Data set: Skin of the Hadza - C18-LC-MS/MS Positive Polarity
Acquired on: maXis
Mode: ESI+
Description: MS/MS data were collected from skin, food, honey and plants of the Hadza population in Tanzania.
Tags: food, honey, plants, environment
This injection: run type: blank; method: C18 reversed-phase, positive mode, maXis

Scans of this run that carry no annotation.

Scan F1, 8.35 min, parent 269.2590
**++++ (60-100%)** 269.2560
**+++ (25-60%)** 123.0467 / 205.0160 / 210.0972 / 211.0926
**++ (5-25%)** 80.9487 / 102.0647 / 122.0957 / 142.0563 / 182.1519 / 186.1189 / 199.1010 / 224.2111 / 226.2517 / 267.2573
**+ (0-5%)** 134.8191 / 184.9722

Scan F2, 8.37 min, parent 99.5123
**++++ (60-100%)** 78.9982 / 88.0028 / 89.9966 / 97.0089

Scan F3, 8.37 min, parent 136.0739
**++++ (60-100%)** 136.0745
**++ (5-25%)** 117.9551 / 127.9577

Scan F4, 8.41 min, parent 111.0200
**++++ (60-100%)** 97.0079 / 100.0153 / 111.0199
**+++ (25-60%)** 88.0027 / 98.0062 / 109.0186
**++ (5-25%)** 97.0735 / 99.9645 / 100.9709 / 108.9273

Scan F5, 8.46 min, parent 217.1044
**++++ (60-100%)** 217.1074
**+++ (25-60%)** 80.9433 / 177.0758
**++ (5-25%)** 135.0014 / 139.1470 / 145.0337 / 174.9525 / 175.0971 / 176.0930 / 194.9733 / 198.1089 / 201.0892
**+ (0-5%)** 127.9486 / 190.1645

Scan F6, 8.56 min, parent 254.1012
**++++ (60-100%)** 254.1049
**+++ (25-60%)** 172.0911 / 172.1083 / 239.1586
**++ (5-25%)** 75.8770 / 138.8963 / 184.0943 / 196.1105 / 210.2211 / 212.1366
**+ (0-5%)** 197.2537 / 224.0801 / 251.0733

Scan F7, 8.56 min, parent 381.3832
**++++ (60-100%)** 338.3415
**+++ (25-60%)** 83.0787 / 107.9641 / 112.1085 / 139.1448 / 140.1151 / 154.1566 / 157.0334 / 158.9627 / 184.8937 / 240.0820 / 267.3254 / 309.2896 / 314.2060 / 320.3483 / 321.3062 / 326.2934 / 336.3792 / 337.3644 / 370.8507 / 379.2812 / 381.3885

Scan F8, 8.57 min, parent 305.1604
**++++ (60-100%)** 90.9763 / 148.0108 / 162.9100 / 168.1202 / 205.0957 / 208.1192 / 218.9022 / 236.1002 / 247.1041 / 277.1070 / 292.1154 / 303.1076
**+++ (25-60%)** 125.1330 / 200.8667 / 290.1309 / 303.1319
**++ (5-25%)** 137.8556 / 198.8795 / 219.1670

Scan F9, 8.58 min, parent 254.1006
**++++ (60-100%)** 87.0422 / 133.0841 / 186.1205 / 211.1100 / 254.1021
**+++ (25-60%)** 172.0944 / 184.8853 / 213.1282 / 214.1133 / 233.9057 / 241.8815
**++ (5-25%)** 186.9949

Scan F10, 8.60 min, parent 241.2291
**++++ (60-100%)** 241.2305
**+++ (25-60%)** 90.9821 / 125.0330 / 156.9913 / 198.2215 / 226.2164
**++ (5-25%)** 163.1538 / 185.1048 / 192.7839 / 198.1205 / 206.1450

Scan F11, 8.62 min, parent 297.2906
**++++ (60-100%)** 297.2928
**+++ (25-60%)** 255.3003 / 289.7894
**++ (5-25%)** 90.9751 / 97.0992 / 101.0730 / 142.1087 / 143.1154 / 184.8860 / 185.1239 / 189.9868 / 199.1659 / 210.2272 / 225.0727 / 239.2330 / 254.2816 / 256.1206 / 257.2525 / 263.2356 / 278.1841 / 295.2843
**+ (0-5%)** 294.7826

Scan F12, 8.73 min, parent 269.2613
**++++ (60-100%)** 269.2589
**+++ (25-60%)** 101.0614 / 109.1002 / 208.0973
**++ (5-25%)** 107.9693 / 132.9908 / 135.0138 / 173.1044 / 183.0448 / 186.1214 / 196.1060 / 211.0966 / 226.1426 / 232.9804
**+ (0-5%)** 133.9785

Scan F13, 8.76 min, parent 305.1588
**++++ (60-100%)** 305.1600
**+++ (25-60%)** 245.1963 / 303.1609
**++ (5-25%)** 113.0584 / 138.9157 / 157.9974 / 164.0751 / 168.0462 / 184.8919 / 207.1261 / 231.2054 / 235.1308 / 244.9286 / 247.1803 / 261.1283 / 265.8855 / 278.2247 / 280.9007 / 303.1367 / 303.2060
**+ (0-5%)** 93.0498 / 134.1488

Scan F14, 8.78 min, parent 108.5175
**++++ (60-100%)** 108.0808

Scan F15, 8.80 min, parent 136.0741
**++++ (60-100%)** 136.0752
**++ (5-25%)** 110.1097 / 117.9578 / 133.9761

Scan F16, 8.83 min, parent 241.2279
**++++ (60-100%)** 241.2294
**+++ (25-60%)** 226.8814
**++ (5-25%)** 85.0992 / 95.0977 / 99.1159 / 106.9469 / 137.1311 / 137.9892 / 184.8836 / 198.2190 / 219.9986 / 224.1138
**+ (0-5%)** 160.8565

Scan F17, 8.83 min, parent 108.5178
**++++ (60-100%)** 92.0570 / 99.5102
**++ (5-25%)** 84.5645 / 97.6782

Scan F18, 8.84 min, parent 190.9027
**++++ (60-100%)** 108.0787 / 123.9752 / 124.0349 / 131.0852 / 132.9922 / 148.0888 / 149.0946 / 172.1142 / 174.1364
**+++ (25-60%)** 119.0464 / 150.0623 / 167.9790

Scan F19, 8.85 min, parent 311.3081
**++++ (60-100%)** 311.3105
**+++ (25-60%)** 107.0888 / 143.1180 / 154.1572 / 155.1784 / 184.8944 / 215.0518 / 223.9917 / 228.0898 / 228.8771 / 243.9429 / 256.8693 / 259.1815
**++ (5-25%)** 157.9897 / 198.9755 / 219.1736 / 227.1119 / 270.1947
**+ (0-5%)** 251.1720

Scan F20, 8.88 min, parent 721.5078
**++++ (60-100%)** 238.1583 / 663.4565 / 719.5366
**+++ (25-60%)** 80.9436 / 132.9882 / 229.0004 / 243.1330 / 249.1217 / 269.0618 / 297.1522 / 303.1535 / 349.2899 / 371.0205 / 371.1545 / 485.0894 / 502.0144 / 574.4831 / 624.8676 / 667.2627 / 690.4616 / 719.6058 / 719.7231

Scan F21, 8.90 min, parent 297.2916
**++++ (60-100%)** 113.1385 / 219.9895 / 252.8784
**+++ (25-60%)** 80.9472 / 119.0354 / 153.0630 / 184.8859 / 208.1370 / 223.1235 / 228.9251 / 228.9913 / 237.2692 / 253.2319 / 254.2819 / 256.9233 / 294.8751
**++ (5-25%)** 163.9373 / 185.8851 / 280.2308
**+ (0-5%)** 210.1208 / 242.1296

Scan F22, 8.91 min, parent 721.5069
**++++ (60-100%)** 226.9522 / 391.3823 / 719.4957 / 719.5402 / 721.5085
**+++ (25-60%)** 97.0660 / 140.0684 / 158.9732 / 173.1538 / 258.9765 / 274.1173 / 278.0053 / 303.8185 / 351.9852 / 353.3592 / 422.3238 / 441.2954 / 562.7823 / 584.3846 / 607.4125 / 685.4330 / 707.4493

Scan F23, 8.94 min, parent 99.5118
**++++ (60-100%)** 85.9319

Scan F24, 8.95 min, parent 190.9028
**++++ (60-100%)** 108.0785 / 124.0347 / 136.0851 / 149.1040 / 152.1174 / 164.1154 / 173.1092
**++ (5-25%)** 143.1202

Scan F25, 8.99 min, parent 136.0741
**++++ (60-100%)** 136.0771
**+++ (25-60%)** 103.0394 / 116.9598
**++ (5-25%)** 118.9811
**+ (0-5%)** 121.8917

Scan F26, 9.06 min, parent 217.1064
**++++ (60-100%)** 217.1073
**+++ (25-60%)** 90.9794 / 136.0479 / 158.9630 / 201.1460
**++ (5-25%)** 82.9503 / 124.0834 / 174.1045 / 198.1234

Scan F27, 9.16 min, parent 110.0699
**++++ (60-100%)** 110.0712
**++ (5-25%)** 94.0379 / 106.0152

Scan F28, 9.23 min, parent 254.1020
**++++ (60-100%)** 172.0991 / 211.1303
**+++ (25-60%)** 128.9583 / 140.0470 / 143.1034 / 170.0956 / 190.1292 / 194.1250 / 200.1264 / 214.1047 / 237.1371 / 254.1039
**++ (5-25%)** 238.1147 / 252.1648

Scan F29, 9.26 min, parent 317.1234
**++++ (60-100%)** 317.1204
**+++ (25-60%)** 107.9688 / 162.0737 / 246.1020 / 257.1331 / 274.0739
**++ (5-25%)** 169.0987 / 170.9965 / 175.0974 / 190.9057 / 243.1293 / 275.1909 / 301.1656 / 314.2537

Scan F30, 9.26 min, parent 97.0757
**++++ (60-100%)** 97.0753

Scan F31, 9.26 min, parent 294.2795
**++++ (60-100%)** 90.9771 / 158.9661 / 209.0899 / 226.9483 / 294.2786
**+++ (25-60%)** 80.9488 / 147.9601 / 153.1291 / 155.1161 / 209.1302 / 225.0784 / 235.1146 / 235.1725 / 235.9170 / 268.0902 / 270.9821 / 276.1581
**++ (5-25%)** 107.0823 / 165.0129 / 183.0520 / 185.0561 / 237.1830

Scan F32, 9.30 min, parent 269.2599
**++++ (60-100%)** 269.2586
**+++ (25-60%)** 103.0594 / 134.9993 / 150.0278 / 172.0876 / 184.0837 / 186.1114 / 196.1134 / 196.1636 / 200.8668 / 210.1059 / 211.0407 / 225.0426 / 226.1491 / 226.2551 / 227.8669 / 241.1308 / 251.1838 / 253.1760
**++ (5-25%)** 80.9470 / 104.9920 / 210.0656

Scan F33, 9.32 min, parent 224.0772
**++++ (60-100%)** 112.0749 / 224.0753
**+++ (25-60%)** 80.9488 / 95.0198 / 107.9647 / 140.9944 / 143.9656 / 152.0387 / 156.0683 / 163.1157 / 167.1215 / 169.1323 / 182.9659 / 184.9882 / 196.0884 / 200.9767 / 207.0937
**+ (0-5%)** 118.9658 / 193.0378

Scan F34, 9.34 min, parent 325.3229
**++++ (60-100%)** 325.3235
**+++ (25-60%)** 308.2993
**++ (5-25%)** 85.1025 / 90.9782 / 123.0136 / 127.1449 / 128.1466 / 132.9809 / 138.0868 / 143.0771 / 158.9603 / 167.0727 / 180.9999 / 188.0813 / 209.0870 / 213.2008 / 221.2352 / 239.0943 / 242.8475 / 267.1404 / 289.1970 / 323.3195

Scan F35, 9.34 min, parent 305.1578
**++++ (60-100%)** 305.1591
**++ (5-25%)** 107.9626 / 111.1192 / 166.0975 / 190.0660 / 191.0733 / 192.0667 / 198.9047 / 206.1221 / 206.8935 / 220.0745 / 235.9200 / 244.1813 / 248.2024 / 249.1335 / 256.9258 / 258.0105 / 269.8639 / 270.8708 / 271.1555 / 303.1446 / 303.2392

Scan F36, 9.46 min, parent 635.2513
**++++ (60-100%)** 635.2518
**+++ (25-60%)** 137.1375 / 155.0540 / 175.1762 / 190.0467 / 216.9229 / 224.0861 / 226.9518 / 362.9244 / 363.3276 / 430.9138 / 563.2129 / 569.3936 / 607.2441
**++ (5-25%)** 158.9602 / 181.0962 / 446.8230 / 497.1424 / 498.9010 / 624.8605 / 633.2928 / 633.4035

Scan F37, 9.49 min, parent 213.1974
**++++ (60-100%)** 213.1946
**+++ (25-60%)** 94.0628 / 140.0398 / 145.0410 / 170.1914 / 179.0950 / 195.0928 / 195.1223
**++ (5-25%)** 171.1004

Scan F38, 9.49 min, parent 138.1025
**++++ (60-100%)** 138.1023
**+++ (25-60%)** 81.9230 / 98.0692 / 107.0596 / 110.0695 / 123.0863 / 136.0755
**++ (5-25%)** 80.9469 / 95.0605

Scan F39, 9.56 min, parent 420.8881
**++++ (60-100%)** 90.9754 / 216.9214 / 226.9550 / 333.0908 / 362.9411 / 378.3310
**+++ (25-60%)** 125.1329 / 137.1328 / 171.1316 / 172.1422 / 176.1485 / 195.1316 / 217.0498 / 227.9688 / 239.1648 / 310.2168 / 354.1246 / 377.1725 / 378.4045 / 393.3510 / 419.1962 / 419.2495

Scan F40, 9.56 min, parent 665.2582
**++++ (60-100%)** 226.9492 / 378.2807 / 393.1845 / 460.8589 / 466.6946 / 485.3767 / 512.6796 / 520.2113 / 665.2643
**+++ (25-60%)** 117.0886 / 130.1031 / 200.9455 / 279.1426 / 301.1894 / 312.2933 / 351.1154 / 394.1628 / 419.1578 / 426.0527 / 430.9160 / 476.8904 / 662.4272

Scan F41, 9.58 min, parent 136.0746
**++++ (60-100%)** 136.0708
**+++ (25-60%)** 94.0647

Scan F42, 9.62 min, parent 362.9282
**++++ (60-100%)** 226.9517
**+++ (25-60%)** 158.9632 / 361.1498
**++ (5-25%)** 90.9761 / 129.1072 / 133.0794 / 161.1081 / 179.0950 / 182.8985 / 194.1884 / 210.2210 / 226.1054 / 235.9198 / 257.9815 / 260.8828 / 296.9980 / 297.1933 / 319.2246 / 320.2521 / 330.2701 / 339.0023 / 361.1899

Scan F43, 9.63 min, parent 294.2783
**++++ (60-100%)** 158.9656 / 226.9512 / 294.2779
**+++ (25-60%)** 87.0411 / 172.0848 / 209.2132 / 234.1428 / 265.2587
**++ (5-25%)** 90.9759 / 163.1409 / 164.0716 / 168.0711 / 176.0060 / 183.1970 / 195.0566 / 212.1191 / 221.1847 / 238.9035 / 249.2054 / 254.1447 / 266.2861 / 292.2952

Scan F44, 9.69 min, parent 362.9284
**++++ (60-100%)** 90.9755 / 226.9533 / 361.1479
**+++ (25-60%)** 129.1094 / 137.1327 / 158.9636 / 163.0977 / 169.1760 / 210.2209 / 217.0204 / 233.9176 / 266.2763 / 294.9388 / 297.0595 / 301.1444 / 319.2849 / 361.2178
**++ (5-25%)** 90.9895 / 159.9669 / 184.1131 / 306.0079 / 347.3219

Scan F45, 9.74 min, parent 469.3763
**++++ (60-100%)** 469.3774
**+++ (25-60%)** 287.1715 / 306.0983 / 467.3614
**++ (5-25%)** 109.1037 / 173.1033 / 184.8894 / 200.9510 / 216.9186 / 223.9906 / 252.8752 / 268.0604 / 272.9259 / 315.1949 / 340.0022 / 345.1761 / 365.2131 / 422.3548 / 450.3557 / 466.5397 / 467.4002 / 467.5451

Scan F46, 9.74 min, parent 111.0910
**++++ (60-100%)** 111.0910
**++ (5-25%)** 100.9588

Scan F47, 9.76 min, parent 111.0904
**++++ (60-100%)** 111.0904
**++ (5-25%)** 97.0048 / 98.9611

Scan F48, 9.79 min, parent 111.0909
**++++ (60-100%)** 111.0904
**+++ (25-60%)** 82.9374
**+ (0-5%)** 104.0385

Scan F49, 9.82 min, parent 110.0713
**++++ (60-100%)** 110.0706
**+++ (25-60%)** 82.4997 / 83.0497
**++ (5-25%)** 99.5127
**+ (0-5%)** 82.8016

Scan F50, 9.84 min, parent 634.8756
**++++ (60-100%)** 226.9504
**+++ (25-60%)** 115.1048 / 133.9799 / 187.1087 / 188.9244 / 216.9266 / 224.0739 / 288.1729 / 306.9057 / 321.1419 / 362.9277 / 383.9860 / 430.9119 / 484.1637 / 498.9120 / 503.1709 / 518.3260 / 563.3506 / 592.2424 / 609.0770 / 617.6099
**++ (5-25%)** 218.9077

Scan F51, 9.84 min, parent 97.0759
**++++ (60-100%)** 97.0770

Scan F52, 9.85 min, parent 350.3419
**++++ (60-100%)** 350.3424
**++ (5-25%)** 321.3140
**+ (0-5%)** 80.9459 / 109.0995 / 112.1252 / 121.0980 / 123.1148 / 155.1454 / 157.1429 / 161.1281 / 182.1489 / 182.1865 / 189.1622 / 216.9193 / 220.1744 / 224.0798 / 224.2065 / 226.9505 / 227.1257 / 240.2419 / 241.1488 / 307.3133

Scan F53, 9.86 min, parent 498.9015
**++++ (60-100%)** 158.9645 / 226.9537
**+++ (25-60%)** 90.9781 / 241.2260 / 303.0413 / 350.3406 / 360.7547 / 362.9179 / 496.8447
**++ (5-25%)** 141.0011 / 141.0413 / 181.9209 / 207.1162 / 225.0690 / 227.1857 / 240.0694 / 294.9318 / 315.0006 / 342.3045 / 434.3656 / 496.3175 / 497.2835

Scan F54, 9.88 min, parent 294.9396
**++++ (60-100%)** 158.9653 / 226.9522
**+++ (25-60%)** 90.9770 / 182.1918
**++ (5-25%)** 91.9821 / 107.9665 / 129.1003 / 159.9642 / 160.9616 / 161.0196 / 163.1509 / 172.0350 / 175.1102 / 199.1792 / 213.1162 / 219.1224 / 220.2068 / 224.0500 / 227.9535 / 236.1333 / 265.2519 / 285.8521

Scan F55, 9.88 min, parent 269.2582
**++++ (60-100%)** 269.2609
**++ (5-25%)** 94.9751 / 101.0627 / 125.1372 / 135.0082 / 139.0930 / 142.0632 / 155.0538 / 158.9675 / 167.0389 / 175.1180 / 186.1255 / 200.9481 / 212.1711 / 213.0930 / 226.1560 / 226.2546 / 227.2666 / 229.1257

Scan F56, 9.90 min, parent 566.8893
**++++ (60-100%)** 226.9536 / 362.9290 / 430.9193
**+++ (25-60%)** 158.9642 / 294.9410
**++ (5-25%)** 90.9757 / 122.0933 / 124.0914 / 224.0798 / 243.1690 / 296.9188 / 296.9908 / 297.0799 / 309.9923 / 326.8713 / 406.3172 / 432.9312 / 435.0827 / 437.3416 / 438.7813 / 563.5676 / 564.5606

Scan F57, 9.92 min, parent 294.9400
**++++ (60-100%)** 158.9631 / 226.9514
**+++ (25-60%)** 90.9757
**++ (5-25%)** 83.0859 / 95.0816 / 118.0845 / 123.1258 / 129.1016 / 139.1094 / 149.8691 / 161.1735 / 175.1075 / 176.9804 / 212.1247 / 232.1904 / 237.1211 / 240.1340 / 247.2474 / 251.1328 / 280.1696 / 280.2062 / 293.2576

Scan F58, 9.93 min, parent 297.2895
**++++ (60-100%)** 297.2919
**++ (5-25%)** 90.9743 / 98.1084 / 124.0519 / 139.1516 / 143.1172 / 148.0129 / 154.0897 / 176.1245 / 178.0665 / 184.8913 / 197.0887 / 199.1062 / 224.0797 / 227.2126 / 227.9444 / 237.2605 / 238.1417 / 250.8777 / 252.8750 / 256.2565 / 295.2766

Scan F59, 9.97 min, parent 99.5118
**++++ (60-100%)** 97.0090
**+++ (25-60%)** 88.0035 / 98.0072
**++ (5-25%)** 74.9342 / 76.9306 / 78.9971 / 79.0171 / 80.9861 / 82.0118 / 83.9963 / 88.0225 / 89.0013 / 89.0239 / 91.0046 / 92.9495

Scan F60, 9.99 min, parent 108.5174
**++++ (60-100%)** 97.0283 / 98.0129
**+++ (25-60%)** 77.9940 / 86.0071 / 87.0051 / 87.0688 / 93.0377 / 96.0086 / 97.0087 / 98.0355
**++ (5-25%)** 90.9458 / 95.0952 / 98.1045 / 98.9808 / 99.0104 / 99.9444
**+ (0-5%)** 98.0867

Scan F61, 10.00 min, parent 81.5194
**++++ (60-100%)** 79.0165
**++ (5-25%)** 78.9822 / 80.0177
**+ (0-5%)** 78.9150
